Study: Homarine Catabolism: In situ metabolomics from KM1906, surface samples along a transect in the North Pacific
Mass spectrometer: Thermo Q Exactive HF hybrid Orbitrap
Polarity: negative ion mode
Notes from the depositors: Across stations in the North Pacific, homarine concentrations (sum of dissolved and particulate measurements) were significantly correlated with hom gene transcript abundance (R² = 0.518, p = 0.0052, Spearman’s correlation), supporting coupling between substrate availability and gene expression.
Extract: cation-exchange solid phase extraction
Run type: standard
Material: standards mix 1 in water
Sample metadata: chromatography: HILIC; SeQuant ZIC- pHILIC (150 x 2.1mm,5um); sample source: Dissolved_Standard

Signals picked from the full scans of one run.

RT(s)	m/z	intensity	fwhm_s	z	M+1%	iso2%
1249	76.969	1.6e6	81	-	-	-
1249	61.987	1.5e6	26	-	-	-
1250	101.060	8.1e5	7	1	9	-
1250	73.028	7.5e5	18	-	-	-
1251	62.996	6.5e6	1314	-	-	-
1251	172.957	3.6e6	235	-	-	-
1255	101.060	8.6e5	10	-	-	-
1260	115.075	7.2e5	10	-	-	-
1263	116.927	1.2e6	12	-	-	-
1264	91.029	7.6e5	9	1	9	-
1268	115.075	6.8e5	6	-	-	-
1270	116.927	1.2e6	7	-	-	-
1270	87.044	7.9e5	5	-	-	-
1271	137.940	8.1e5	28	-	-	-
1272	143.107	8.5e5	58	-	-	-
1274	101.060	8.4e5	6	-	-	-
1278	87.044	8.7e5	11	-	-	-
1279	61.987	1.5e6	7	-	-	-
1279	116.927	1.3e6	7	-	-	-
1280	101.060	8.7e5	9	-	-	-
1280	107.035	1.8e6	16	1	6	-
1280	83.024	1.5e6	6	-	-	-
1280	91.029	1.0e6	5	-	-	-
1280	145.051	9.3e5	9	1	8	7
1280	92.024	5.9e5	19	-	-	-
1280	122.035	5.7e5	16	-	-	-
1280	131.035	5.6e5	8	-	-	-
1280	65.013	5.5e5	10	-	-	-
1280	134.035	5.3e5	8	-	-	-
1280	120.056	5.1e5	9	-	-	-
1283	91.029	9.0e5	26	-	-	-
1284	88.987	1.3e6	6	-	-	-
1287	116.927	1.3e6	12	-	-	-
1287	129.091	8.3e5	49	-	-	-
1288	101.060	7.9e5	6	-	-	-
1288	133.013	6.8e5	17	-	-	-
1292	61.987	1.5e6	17	-	-	-
1293	88.987	1.4e6	18	-	-	-
1293	115.075	7.9e5	43	-	-	-
1293	96.976	5.0e5	10	-	-	-
1295	154.947	1.4e6	213	-	-	-
1298	61.987	1.5e6	4	-	-	-
1298	116.927	1.3e6	8	-	-	-
1300	87.044	9.0e5	18	-	-	-
1300	101.060	8.1e5	6	-	-	-
1300	95.979	7.2e5	92	-	-	-
1304	232.924	7.1e5	172	-	-	-
1305	61.987	1.5e6	12	-	-	-
1305	107.035	8.7e5	5	1	7	-
1305	101.060	7.4e5	4	-	-	-
1305	133.013	7.0e5	16	-	-	-
1306	94.992	9.5e5	150	-	-	-
1306	129.091	8.5e5	19	-	-	-
1307	116.927	1.2e6	13	-	-	-
1309	101.060	8.4e5	8	-	-	-
1313	94.979	1.4e7	628	-	-	-
1314	88.987	1.3e6	12	-	-	-
1314	96.976	5.6e5	7	-	-	-
1316	94.992	9.3e5	7	-	-	-
